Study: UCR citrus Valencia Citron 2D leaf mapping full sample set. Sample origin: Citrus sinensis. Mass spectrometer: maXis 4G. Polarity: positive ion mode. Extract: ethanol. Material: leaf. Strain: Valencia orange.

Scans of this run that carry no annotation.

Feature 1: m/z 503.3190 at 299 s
'503.3211' '100'
'501.2967' '5'
'455.1207' '2'
'453.0048' '1'
'442.4717' '2'
'439.9084' '1'
'430.0651' '2'
'429.2774' '1'
'423.9241' '1'
'423.1833' '1'
'351.1431' '1'
'340.2002' '1'
'336.8139' '1'
'320.0464' '2'
'315.0441' '1'
'262.9496' '2'
'251.1868' '2'
'193.0339' '1'

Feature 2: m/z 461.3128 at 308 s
'459.2998' '100'
'420.2893' '61'
'384.8802' '63'
'379.9101' '42'
'336.9525' '84'
'301.0613' '37'
'256.0746' '53'
'184.1359' '66'
'98.0609' '61'

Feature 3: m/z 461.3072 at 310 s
'461.3075' '100'
'459.3206' '8'
'459.2959' '12'
'423.6875' '11'
'417.2152' '5'
'392.9195' '6'
'361.4032' '11'
'256.8175' '7'
'149.1254' '4'
'115.0712' '8'

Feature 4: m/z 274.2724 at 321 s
'259.9318' '72'
'230.2446' '97'
'219.0533' '44'
'211.9213' '49'
'198.9530' '74'
'142.9981' '79'
'131.0459' '56'
'102.0978' '100'
'89.0757' '97'

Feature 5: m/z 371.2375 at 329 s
'371.2406' '100'
'369.2249' '27'
'348.9192' '11'
'345.0524' '11'
'339.2283' '5'
'338.9532' '7'
'335.9946' '9'
'323.9124' '18'
'314.0230' '8'
'307.0496' '7'
'282.8789' '11'
'276.8998' '12'
'273.2608' '8'
'218.9432' '12'
'199.9585' '17'
'199.8898' '6'
'105.0342' '8'

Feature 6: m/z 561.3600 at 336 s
'561.3651' '100'
'559.3509' '3'
'559.3010' '5'
'536.5101' '9'
'534.0621' '3'
'507.3295' '4'
'498.7395' '4'
'496.8452' '7'
'488.8167' '5'
'477.2960' '8'
'453.4275' '7'
'412.9509' '4'
'393.7620' '8'
'315.0458' '8'
'295.0080' '3'
'267.1606' '6'
'229.9060' '6'
'176.0435' '9'

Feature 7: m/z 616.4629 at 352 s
'616.4705' '51'
'600.4373' '100'
'599.4259' '49'
'576.0311' '47'
'548.4561' '78'
'464.8694' '53'
'407.2980' '82'
'407.2676' '56'
'399.0268' '71'
'386.8300' '78'
'338.7880' '56'
'305.1599' '40'
'303.1294' '71'
'291.2038' '47'
'234.9622' '71'
'203.9273' '40'
'193.1214' '64'
'154.0211' '53'

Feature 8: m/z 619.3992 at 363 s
'619.4072' '100'
'617.3839' '17'
'599.4205' '6'
'540.0071' '5'
'488.3298' '5'
'481.1069' '9'
'445.2766' '5'
'439.2963' '6'
'436.2947' '7'
'435.5157' '4'
'415.4098' '8'
'368.8782' '5'
'332.2250' '6'
'289.1268' '7'
'281.1758' '5'
'269.9312' '6'
'262.9259' '8'
'153.0197' '8'

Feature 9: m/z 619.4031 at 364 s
'619.4015' '100'
'617.3822' '9'
'617.2656' '8'
'612.9538' '3'
'487.3084' '3'
'463.4543' '3'
'462.3095' '5'
'458.4300' '3'
'457.9962' '4'
'439.9956' '3'
'433.1122' '4'
'426.0520' '4'
'352.9458' '3'
'300.8185' '3'
'250.9758' '3'
'217.1625' '3'
'212.1350' '5'
'155.0743' '5'

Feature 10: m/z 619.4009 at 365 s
'619.4045' '100'
'617.3809' '7'
'540.0073' '3'
'527.0458' '4'
'524.9521' '5'
'516.7004' '4'
'514.7690' '3'
'502.4499' '4'
'482.0749' '4'
'481.8609' '3'
'443.6654' '3'
'387.2602' '5'
'343.1951' '3'
'261.0694' '3'
'247.9423' '5'
'189.0043' '3'
'180.9987' '4'
'177.0534' '4'

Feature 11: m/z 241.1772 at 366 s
'234.0438' '5'
'224.1420' '6'
'211.1205' '4'
'203.1467' '7'
'184.1452' '4'
'183.1314' '19'
'154.0831' '6'
'153.0898' '11'
'149.1313' '5'
'142.0608' '27'
'140.0770' '10'
'139.0732' '24'
'135.0724' '5'
'82.0364' '4'
'81.0299' '100'

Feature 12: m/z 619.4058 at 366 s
'619.4022' '100'
'617.2759' '5'
'581.0923' '3'
'535.3837' '9'
'534.0297' '4'
'502.8636' '3'
'501.0931' '5'
'484.1923' '6'
'471.1696' '4'
'445.0020' '5'
'358.9146' '3'
'317.2132' '5'
'291.2173' '10'
'284.9372' '7'
'246.9821' '6'
'228.9297' '4'

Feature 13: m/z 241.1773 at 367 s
'241.1737' '16'
'226.0319' '6'
'224.9101' '6'
'221.1408' '6'
'194.8719' '6'
'183.1367' '34'
'178.0561' '7'
'175.9852' '7'
'169.0517' '8'
'168.1092' '5'
'153.0897' '42'
'142.0598' '28'
'139.0708' '41'
'136.9483' '5'
'132.0298' '7'
'110.0743' '5'
'82.0353' '7'
'81.0303' '100'

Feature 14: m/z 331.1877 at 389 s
'331.1857' '100'
'280.9348' '14'
'270.2685' '7'
'223.9582' '12'
'212.9195' '7'
'208.1240' '5'
'123.0788' '9'
'84.0792' '9'

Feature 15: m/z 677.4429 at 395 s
'677.4466' '100'
'620.0523' '4'
'608.8397' '4'
'601.0123' '5'
'582.9648' '6'
'414.2206' '5'
'369.8174' '7'
'167.0520' '5'
'117.0880' '7'

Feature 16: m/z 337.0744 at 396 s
'337.0753' '100'
'299.0603' '2'
'286.9471' '8'
'261.1157' '3'
'229.0367' '4'
'163.0395' '6'

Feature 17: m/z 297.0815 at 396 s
'297.0811' '25'
'285.0262' '27'
'285.0022' '20'
'284.0297' '23'
'283.0262' '73'
'281.0509' '100'
'277.2027' '16'
'268.0004' '67'
'266.9984' '79'
'266.0185' '26'
'265.0205' '39'
'249.9874' '22'
'248.9842' '30'
'229.0063' '19'
'225.0450' '73'
'210.9924' '15'
'209.0095' '27'
'91.0602' '14'

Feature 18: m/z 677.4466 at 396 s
'677.4440' '100'
'675.5208' '6'
'675.4147' '6'
'604.4033' '8'
'580.4677' '5'
'449.8786' '13'
'441.0615' '5'
'426.1701' '7'
'397.9669' '5'
'354.0471' '7'
'342.8678' '6'
'329.1896' '8'
'320.9393' '6'
'249.1397' '9'
'233.1689' '8'
'195.0148' '6'
'139.0056' '6'
'115.0770' '6'

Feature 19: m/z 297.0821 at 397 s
'297.0823' '15'
'284.0324' '43'
'283.0289' '100'
'282.0451' '25'
'281.0519' '30'
'266.9988' '81'
'265.0213' '33'
'249.9698' '14'
'249.0146' '8'
'229.0020' '14'
'225.0403' '48'
'223.0285' '12'
'211.9505' '8'
'210.9866' '10'
'208.0389' '8'
'194.9958' '8'
'191.0138' '11'
'181.0029' '9'

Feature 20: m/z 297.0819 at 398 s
'285.0277' '10'
'284.0292' '27'
'283.0288' '98'
'281.0922' '10'
'281.0518' '81'
'267.9957' '20'
'266.9971' '100'
'266.0162' '15'
'265.0222' '55'
'248.9890' '20'
'231.9965' '13'
'227.0195' '27'
'226.0335' '9'
'225.0425' '74'
'210.0123' '10'
'207.0236' '10'
'178.9679' '9'
'92.0602' '12'

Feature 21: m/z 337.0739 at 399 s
'337.0753' '100'
'335.0558' '8'
'316.0819' '8'
'301.0622' '6'
'297.0885' '7'
'285.1501' '5'
'269.0133' '5'
'266.9957' '6'
'261.0651' '5'
'241.2290' '5'
'238.0311' '5'
'224.0529' '5'
'217.8266' '9'
'202.1014' '8'
'198.9380' '5'
'184.1299' '6'
'139.0070' '5'
'123.1155' '5'

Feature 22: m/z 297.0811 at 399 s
'297.0825' '46'
'285.0035' '57'
'283.0242' '100'
'282.0631' '67'
'281.0492' '36'
'277.2171' '28'
'268.0079' '28'
'267.0002' '93'
'234.9286' '44'
'230.9513' '31'
'225.0452' '52'
'212.9176' '36'
'207.0348' '43'
'203.9367' '31'
'190.9985' '28'
'162.9963' '26'
'131.0719' '48'
'113.9612' '48'

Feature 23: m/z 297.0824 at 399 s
'287.8784' '66'
'284.0176' '50'
'281.0480' '100'
'267.0927' '50'
'259.2067' '50'
'255.8927' '66'
'248.9870' '55'
'241.1756' '74'
'236.9601' '61'
'232.9662' '58'
'231.0839' '50'
'226.9471' '58'
'213.0753' '74'
'211.1326' '63'
'202.8919' '71'
'185.0166' '63'
'176.9375' '47'
'165.0704' '61'

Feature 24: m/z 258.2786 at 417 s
'258.2777' '100'
'256.7154' '8'
'247.0745' '10'
'242.0795' '14'
'235.0628' '14'
'232.0087' '11'
'223.1317' '8'
'220.9643' '14'
'219.0514' '7'
'217.9872' '8'
'210.9921' '11'
'208.0228' '13'
'197.0937' '8'
'193.9619' '10'
'175.9832' '10'
'168.9412' '5'
'160.0123' '10'
'91.0544' '9'

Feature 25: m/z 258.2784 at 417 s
'258.2799' '100'
'253.9171' '14'
'251.0584' '9'
'243.0493' '12'
'236.2930' '11'
'232.0784' '17'
'219.1723' '12'
'214.9271' '11'
'188.0801' '11'
'181.1180' '10'
'168.9165' '12'
'165.0981' '15'
'164.0164' '13'
'149.9643' '17'
'133.0643' '13'
'123.1167' '9'
'117.0891' '9'
'87.0449' '9'

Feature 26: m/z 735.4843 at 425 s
'735.4857' '100'
'732.5312' '4'
'712.0430' '4'
'657.6859' '4'
'639.9203' '5'
'575.3570' '4'
'569.3572' '5'
'556.3751' '5'
'529.6548' '4'
'490.9354' '5'
'425.8716' '4'
'327.0108' '4'
'296.9314' '4'
'291.1098' '6'
'217.1807' '5'
'162.0552' '5'
'140.0690' '4'
'97.0635' '6'

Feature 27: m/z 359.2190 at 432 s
'359.2224' '100'
'348.1742' '10'
'340.8034' '9'
'337.0936' '11'
'328.1049' '9'
'314.7555' '9'
'303.0104' '8'
'282.2841' '8'
'282.1171' '12'
'277.1653' '13'
'273.9104' '8'
'271.9162' '12'
'268.8955' '11'
'230.0097' '10'
'221.1299' '9'
'169.9841' '11'
'166.1568' '9'
'81.0707' '11'

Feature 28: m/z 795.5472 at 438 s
'795.5408' '100'
'775.5598' '5'
'754.0870' '5'
'719.3096' '7'
'693.1380' '4'
'675.6981' '4'
'614.9313' '6'
'576.7896' '4'
'479.2366' '5'
'443.0099' '4'
'427.9384' '6'
'414.3063' '5'
'370.8737' '7'
'294.3429' '5'
'291.2138' '5'
'226.1380' '4'
'120.0799' '8'
'107.0922' '8'

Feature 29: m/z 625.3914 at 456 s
'625.3950' '100'
'622.0455' '18'
'605.4141' '11'
'557.1621' '7'
'502.9615' '9'
'464.2290' '7'
'437.8698' '11'
'405.2543' '7'
'373.8867' '8'
'339.8419' '8'
'305.9774' '8'
'303.1504' '8'
'243.1151' '7'
'227.1296' '9'
'227.0643' '7'
'225.9350' '7'
'222.1682' '8'
'146.1244' '9'

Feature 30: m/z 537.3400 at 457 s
'537.3436' '100'
'527.4746' '6'
'498.9842' '7'
'498.4969' '11'
'488.9937' '9'
'442.6760' '8'
'437.1869' '12'
'411.8520' '13'
'407.8514' '8'
'356.1371' '9'
'318.9170' '5'
'277.1055' '17'
'218.0734' '9'
'177.0525' '18'
'132.9858' '10'
'116.9173' '11'
'101.0969' '13'
'95.0109' '14'

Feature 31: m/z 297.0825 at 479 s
'283.0286' '100'
'281.0418' '70'
'267.9985' '65'
'266.9991' '69'
'266.0220' '45'
'265.0198' '43'
'250.0111' '39'
'248.9337' '27'
'247.0051' '45'
'239.2349' '34'
'237.1446' '26'
'229.0023' '26'
'225.0732' '35'
'225.0449' '42'
'210.8857' '25'
'207.0334' '25'
'197.0734' '39'
'156.0969' '42'

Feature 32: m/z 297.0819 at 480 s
'297.0850' '36'
'285.0333' '31'
'284.0339' '39'
'283.0247' '68'
'281.0544' '24'
'269.0039' '25'
'266.9968' '46'
'265.0160' '25'
'259.1938' '28'
'248.9884' '23'
'242.0275' '32'
'229.9949' '22'
'229.0698' '29'
'227.0206' '20'
'226.0451' '27'
'225.0430' '100'
'216.0017' '21'
'209.0096' '21'

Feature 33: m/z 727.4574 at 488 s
'727.4595' '100'
'725.4976' '4'
'724.5104' '5'
'723.5064' '4'
'723.4587' '3'
'683.4262' '5'
'664.4556' '5'
'648.3141' '5'
'641.3577' '6'
'634.7418' '3'
'507.2357' '4'
'435.1819' '3'
'326.9829' '3'
'315.1684' '6'
'274.2170' '3'
'230.8430' '4'
'165.0875' '4'
'143.1033' '3'

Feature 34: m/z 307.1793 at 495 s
'292.9132' '15'
'290.9998' '15'
'286.8938' '16'
'285.0995' '16'
'262.9939' '20'
'262.8543' '22'
'246.1514' '12'
'238.9796' '13'
'233.9396' '21'
'231.2025' '16'
'219.8734' '13'
'216.8858' '15'
'180.9785' '14'
'165.0730' '19'
'162.1394' '31'
'161.1308' '100'
'149.0247' '16'
'147.0524' '16'

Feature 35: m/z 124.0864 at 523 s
'124.0867' '100'
'96.0459' '12'

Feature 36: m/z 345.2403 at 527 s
'345.2394' '100'
'327.4983' '13'
'215.7341' '4'
'202.9752' '11'
'151.0969' '12'

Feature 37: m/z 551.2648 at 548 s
'551.2608' '100'
'533.2267' '8'
'511.3000' '7'
'507.1975' '7'
'490.0194' '9'
'488.2526' '8'
'479.2341' '10'
'465.2283' '9'
'463.2176' '13'
'461.2261' '14'
'446.2202' '10'
'441.5049' '7'
'421.2321' '12'
'408.2186' '11'
'405.1945' '8'
'364.1802' '7'
'303.0680' '10'
'245.1071' '6'

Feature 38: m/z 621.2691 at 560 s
'621.2717' '100'
'593.2753' '7'
'554.8650' '3'
'549.2433' '4'
'548.2894' '3'
'547.2367' '6'
'533.2138' '3'
'522.2583' '3'
'519.2318' '5'
'474.1963' '3'
'459.1903' '3'
'447.2154' '7'
'445.1967' '3'
'433.1992' '4'
'431.1992' '5'
'418.2127' '4'
'417.1738' '11'
'405.1960' '3'

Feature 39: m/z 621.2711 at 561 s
'621.2707' '100'
'593.2908' '5'
'554.8752' '3'
'549.2606' '7'
'549.2161' '4'
'548.2377' '6'
'547.2361' '10'
'521.2737' '3'
'519.2505' '4'
'475.2303' '6'
'474.2151' '5'
'462.2186' '4'
'457.2869' '3'
'446.2053' '3'
'433.2134' '7'
'419.1871' '3'
'404.1968' '4'
'403.1494' '3'

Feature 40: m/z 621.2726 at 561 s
'621.2676' '100'
'619.2737' '8'
'593.2812' '12'
'549.2650' '6'
'548.2339' '6'
'547.2385' '6'
'522.2487' '4'
'521.2531' '4'
'519.2526' '10'
'518.2351' '4'
'504.2113' '4'
'476.2245' '5'
'474.2306' '5'
'469.2083' '4'
'447.2140' '7'
'446.2044' '5'
'433.1971' '4'
'271.0000' '5'

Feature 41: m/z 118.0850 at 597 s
'118.0850' '100'
'116.4960' '12'
'94.9424' '12'
'76.9314' '14'

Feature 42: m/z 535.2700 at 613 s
'535.2693' '100'
'508.2675' '6'
'507.2579' '3'
'479.3999' '2'
'461.2429' '3'
'448.2098' '3'
'447.2137' '11'
'435.2498' '5'
'434.2440' '6'
'426.1134' '4'
'420.2224' '2'
'419.2393' '3'
'419.2114' '3'
'404.1976' '3'
'390.1687' '3'
'251.1732' '2'
'225.0579' '4'
'177.0503' '3'

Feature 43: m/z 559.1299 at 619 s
'559.1307' '100'
'380.9111' '2'
'374.1030' '2'
'373.0939' '4'
'372.0132' '3'
'357.0748' '3'
'341.9104' '2'
'299.0660' '3'
'298.0485' '2'
'284.0350' '3'
'282.1027' '2'
'280.1628' '2'
'225.0692' '2'
'224.0757' '3'
'216.0020' '2'
'209.0032' '2'
'162.8928' '2'
'116.0468' '2'

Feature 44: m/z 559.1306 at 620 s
'559.1292' '100'
'557.3808' '1'
'546.4323' '1'
'374.1069' '1'
'373.0963' '2'
'372.0979' '2'
'371.1045' '3'
'357.0652' '2'
'356.1060' '1'
'300.0579' '1'
'299.0761' '1'
'298.0861' '1'
'297.0848' '1'
'227.0354' '1'
'226.0411' '1'
'225.0617' '1'
'225.0405' '1'
'223.0650' '2'

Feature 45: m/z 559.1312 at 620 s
'559.1315' '100'
'375.1120' '1'
'374.0974' '1'
'373.1009' '4'
'372.0910' '1'
'371.1003' '2'
'358.0612' '1'
'357.0680' '2'
'301.0681' '1'
'300.0653' '1'
'299.0607' '1'
'288.0563' '1'
'283.0476' '1'
'228.0358' '1'
'227.0331' '1'
'225.0688' '1'
'225.0406' '2'
'223.0591' '1'

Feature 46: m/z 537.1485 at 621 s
'372.0987' '37'
'371.1010' '90'
'357.0693' '22'
'356.0714' '36'
'355.0685' '100'
'300.0603' '18'
'299.0596' '43'
'298.0789' '10'
'286.0068' '13'
'285.0109' '35'
'281.0500' '17'
'270.9774' '9'
'268.9778' '17'
'267.0016' '16'
'227.0412' '9'
'225.0417' '60'
'224.0634' '19'
'223.0638' '56'

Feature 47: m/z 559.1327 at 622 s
'559.1323' '100'
'449.1135' '1'
'375.0947' '1'
'374.0986' '1'
'373.1035' '3'
'372.1007' '1'
'371.1008' '1'
'357.0628' '1'
'299.0589' '1'
'286.0170' '1'
'283.0498' '1'
'227.0423' '1'
'225.0605' '2'
'224.0634' '1'
'223.0637' '1'

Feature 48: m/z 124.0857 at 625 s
'124.0861' '100'
'124.0347' '12'
'124.0107' '8'
'123.9623' '19'
'123.9267' '6'
'123.1062' '6'
'123.0893' '9'

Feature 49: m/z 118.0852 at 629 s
'118.0843' '100'
'104.9385' '7'
'94.9418' '7'
'76.9299' '15'

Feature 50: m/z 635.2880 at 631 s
'635.2822' '100'
'575.2712' '46'
'575.2290' '19'
'574.4396' '9'
'547.2565' '10'
'530.2264' '11'
'516.9054' '9'
'505.2346' '11'
'503.2523' '9'
'475.2154' '24'
'460.2178' '13'
'448.2112' '9'
'445.1886' '9'
'443.1923' '9'
'323.1383' '9'
'265.1377' '9'
'205.0777' '16'
'190.0754' '15'

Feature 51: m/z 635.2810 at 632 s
'635.2855' '100'
'607.2864' '15'
'593.1096' '11'
'583.2278' '10'
'575.2766' '20'
'493.1263' '10'
'492.0174' '11'
'475.2159' '10'
'459.2168' '10'
'459.1878' '9'
'450.2703' '10'
'447.2219' '12'
'445.1989' '15'
'431.2267' '13'
'419.2474' '9'
'405.1255' '10'
'376.1823' '8'
'192.0765' '12'

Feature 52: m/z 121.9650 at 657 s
'121.9658' '100'
'120.0118' '21'
'117.9800' '8'

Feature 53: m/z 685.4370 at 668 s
'685.4363' '100'
'683.3900' '2'
'664.4452' '3'
'571.0875' '2'
'495.2649' '3'
'384.1419' '2'
'383.1371' '2'
'355.2446' '2'
'354.2907' '3'
'353.3441' '2'
'353.3158' '2'
'353.2802' '23'
'341.2226' '2'
'295.1719' '2'
'290.1485' '2'
'231.0533' '2'
'210.0857' '2'
'167.0370' '2'

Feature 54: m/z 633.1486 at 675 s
'633.1530' '100'
'631.4128' '3'
'570.6317' '3'
'527.8895' '3'
'499.3249' '3'
'493.8055' '4'
'447.1091' '7'
'376.1096' '3'
'374.0873' '3'
'373.0927' '3'
'371.0953' '7'
'356.0696' '3'
'319.1967' '3'
'301.0639' '4'
'286.0154' '5'
'241.0837' '3'
'225.0623' '4'
'168.0518' '5'

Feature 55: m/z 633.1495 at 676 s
'633.1490' '100'
'449.1154' '1'
'374.0998' '1'
'373.1026' '5'
'372.1155' '1'
'371.0993' '2'
'359.0237' '1'
'357.0679' '3'
'355.0693' '1'
'301.0674' '1'
'300.0573' '1'
'299.0601' '1'
'297.0813' '1'
'267.0242' '1'
'227.0397' '1'
'225.0402' '2'
'224.0593' '1'
'223.0613' '1'

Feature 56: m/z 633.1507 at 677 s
'633.1489' '100'
'447.1199' '1'
'445.1212' '1'
'374.1042' '2'
'373.1002' '7'
'372.0972' '1'
'371.1015' '2'
'359.0546' '1'
'358.0666' '1'
'357.0701' '2'
'356.0688' '2'
'355.0678' '2'
'300.0682' '1'
'299.0622' '1'
'226.0428' '1'
'225.0560' '1'
'224.0637' '1'
'223.0630' '3'

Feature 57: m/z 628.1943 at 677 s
'445.1220' '20'
'373.0890' '21'
'372.1042' '50'
'371.1000' '100'
'359.0247' '35'
'356.0627' '30'
'355.0710' '50'
'300.0649' '30'
'299.0597' '87'
'286.0102' '19'
'285.0090' '80'
'283.0314' '22'
'268.9753' '19'
'266.9979' '17'
'226.0408' '17'
'225.0430' '91'
'224.0624' '21'
'223.0641' '72'

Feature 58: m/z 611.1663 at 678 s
'429.0854' '12'
'372.1010' '31'
'371.1003' '98'
'359.0311' '28'
'357.0754' '23'
'356.0799' '22'
'355.0703' '100'
'303.0212' '17'
'300.0631' '13'
'299.0606' '19'
'297.0829' '14'
'286.0125' '17'
'285.0114' '45'
'281.0509' '17'
'268.9775' '18'
'266.9977' '23'
'225.0427' '45'
'223.0618' '41'

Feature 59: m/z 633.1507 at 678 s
'633.1501' '100'
'591.2646' '1'
'524.4086' '1'
'447.1099' '2'
'446.1119' '1'
'445.1193' '1'
'437.3253' '1'
'395.2100' '1'
'373.1003' '4'
'372.1010' '2'
'371.1063' '1'
'357.0608' '2'
'356.0748' '1'
'355.0683' '1'
'286.9955' '1'
'269.0028' '1'
'225.0409' '1'
'223.0670' '2'

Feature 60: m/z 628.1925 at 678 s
'373.1089' '42'
'372.1001' '31'
'371.0956' '84'
'359.0333' '22'
'357.0605' '20'
'356.0667' '30'
'355.0675' '100'
'341.0242' '15'
'300.0654' '44'
'299.0631' '59'
'297.0861' '28'
'285.0096' '38'
'281.0478' '24'
'267.0609' '23'
'266.9753' '16'
'227.0303' '22'
'223.0643' '87'
'199.1370' '20'

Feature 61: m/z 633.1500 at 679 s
'633.1518' '100'
'631.0399' '3'
'622.9937' '4'
'597.4105' '3'
'575.3859' '3'
'571.8966' '4'
'564.3983' '4'
'534.6938' '3'
'509.3941' '3'
'445.1224' '5'
'373.1294' '5'
'372.0785' '3'
'371.0943' '4'
'330.6917' '4'
'300.0736' '5'
'227.0342' '3'
'225.0446' '5'
'199.1032' '5'

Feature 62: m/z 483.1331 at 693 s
'483.1302' '100'
'481.2849' '7'
'357.0032' '13'
'352.0587' '6'
'313.7610' '7'
'300.0509' '7'
'286.9698' '9'
'274.8396' '6'
'226.0417' '9'
'225.0434' '8'
'188.9039' '9'
'147.1189' '7'

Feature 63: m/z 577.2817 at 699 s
'577.2817' '100'
'575.3751' '11'
'550.2877' '11'
'549.2823' '33'
'505.2366' '11'
'503.2343' '29'
'475.2245' '14'
'473.2346' '13'
'462.2422' '11'
'444.8879' '13'
'421.2421' '22'
'420.2370' '26'
'406.2277' '13'
'403.2000' '10'
'319.3401' '10'
'285.1286' '10'
'185.0432' '13'
'177.0437' '11'

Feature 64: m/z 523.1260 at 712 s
'523.1294' '100'
'521.2972' '9'
'493.1063' '9'
'484.7458' '10'
'450.8311' '8'
'430.9934' '10'
'416.7095' '10'
'415.7906' '10'
'396.9898' '7'
'387.8022' '8'
'345.9723' '15'
'311.2821' '11'
'299.0584' '8'
'297.0904' '10'
'235.9539' '8'
'164.9124' '11'
'131.0819' '7'
'115.9615' '7'

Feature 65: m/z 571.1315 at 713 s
'571.1316' '100'
'544.5396' '8'
'544.0984' '12'
'543.1061' '5'
'508.1212' '5'
'391.0764' '5'
'302.7886' '9'
'301.0620' '4'
'289.1755' '7'
'222.1170' '5'
'209.0752' '6'
'199.8890' '7'
'194.0331' '6'
'184.8889' '7'

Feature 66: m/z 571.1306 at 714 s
'571.1288' '100'
'569.4440' '3'
'546.1059' '3'
'543.0975' '6'
'543.0464' '4'
'523.8944' '4'
'518.8013' '3'
'513.7384' '3'
'510.7982' '3'
'490.1659' '3'
'459.8627' '4'
'457.1904' '5'
'400.9358' '3'
'300.0660' '6'
'284.8062' '3'
'281.8871' '4'
'269.1843' '5'
'173.1513' '3'

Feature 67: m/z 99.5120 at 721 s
'97.0087' '100'
'88.0034' '61'
'79.0648' '22'
'79.0012' '23'
'78.9546' '13'

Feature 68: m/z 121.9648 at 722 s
'121.9641' '100'
'116.9716' '5'
'99.0062' '7'
'94.0618' '6'

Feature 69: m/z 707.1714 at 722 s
'707.1689' '100'
'541.1328' '5'
'536.7369' '5'
'534.8365' '6'
'433.8656' '4'
'377.2188' '6'
'373.9040' '4'
'355.0708' '5'
'302.0048' '4'
'295.9362' '5'
'285.0198' '7'
'265.0190' '8'
'225.0465' '6'
'207.0299' '5'
'200.8589' '4'
'198.8649' '4'
'151.0477' '5'
'80.9451' '4'

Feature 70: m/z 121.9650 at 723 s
'122.0943' '6'
'121.9658' '100'
'121.9347' '10'

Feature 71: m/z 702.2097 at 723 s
'698.9697' '26'
'447.1189' '24'
'445.1183' '98'
'373.1028' '41'
'371.1041' '79'
'361.0234' '63'
'359.0296' '37'
'355.0627' '56'
'301.0622' '33'
'300.0626' '26'
'299.0610' '100'
'297.0815' '41'
'285.0097' '70'
'266.9964' '39'
'226.0459' '40'
'225.0400' '66'
'223.0608' '83'
'167.0532' '41'

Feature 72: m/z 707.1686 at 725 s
'707.1684' '100'
'447.1178' '1'
'445.1174' '1'
'431.0893' '1'
'373.0988' '2'
'372.0956' '2'
'371.0957' '2'
'361.0216' '1'
'357.0646' '1'
'356.0769' '1'
'355.0693' '2'
'300.0647' '1'
'299.0609' '3'
'298.0804' '1'
'285.0150' '1'
'227.0416' '1'
'223.0612' '2'
'190.9016' '1'

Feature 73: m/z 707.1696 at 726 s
'707.1700' '100'
'705.4831' '7'
'704.4008' '4'
'523.2868' '3'
'444.1646' '3'
'388.8967' '3'
'383.9015' '3'
'374.0976' '8'
'372.0977' '6'
'361.0321' '4'
'356.0735' '3'
'337.2184' '4'
'300.0680' '5'
'299.0689' '4'
'284.9969' '3'
'225.0152' '3'
'223.0600' '6'
'170.9725' '4'

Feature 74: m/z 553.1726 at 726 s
'553.1727' '100'
'551.6279' '7'
'550.6293' '7'
'536.9930' '8'
'529.4938' '5'
'472.1311' '5'
'439.7702' '5'
'424.7254' '4'
'371.0915' '4'
'359.9455' '5'
'355.0588' '6'
'299.3227' '8'
'293.1286' '5'
'288.8411' '5'
'278.2415' '6'
'264.0452' '5'
'251.1221' '4'
'129.0588' '7'
